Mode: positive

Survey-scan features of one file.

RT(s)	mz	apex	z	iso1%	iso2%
233	410.192	2.9e1	-	-	-
233	207.144	2.1e1	-	-	-
233	1216.238	2.0e1	-	-	-
233	117.942	9.7e0	-	-	-
233	440.115	2.1e1	-	-	-
233	601.112	1.5e1	-	-	-
233	246.193	1.2e1	-	-	-
233	171.994	1.1e1	-	-	-
234	341.147	2.8e1	-	-	-
234	593.111	1.5e1	-	-	-
234	602.106	9.2e0	-	-	-
235	618.079	2.9e1	-	-	-
235	757.209	2.6e1	-	-	-
235	114.972	1.2e1	-	-	-
236	411.203	3.6e1	-	-	-
236	627.163	5.1e1	-	-	-
237	447.094	2.5e1	-	-	-
237	696.068	1.4e1	-	-	-
237	626.169	1.1e1	-	-	-
237	325.051	1.0e1	-	-	-
237	333.042	2.9e1	-	-	-
237	145.938	1.3e1	-	-	-
238	334.041	1.5e1	-	-	-
239	757.222	3.0e1	-	-	-
239	788.202	1.4e1	-	-	-
241	141.962	4.4e1	-	-	-
241	186.960	3.6e1	-	-	-
241	291.177	3.6e1	-	-	-
241	112.018	1.5e1	-	-	-
241	141.959	3.7e1	-	-	-
242	409.180	9.1e0	-	-	-
242	100.507	1.1e1	-	-	-
243	337.056	4.1e1	-	-	-
243	169.979	1.1e1	-	-	-
243	100.510	1.0e1	-	-	-
244	432.267	2.0e1	-	-	-
244	716.037	1.3e1	-	-	-
245	1748.374	4.8e1	-	-	-
245	330.550	4.1e1	2	35	-
245	667.078	3.7e1	-	-	-
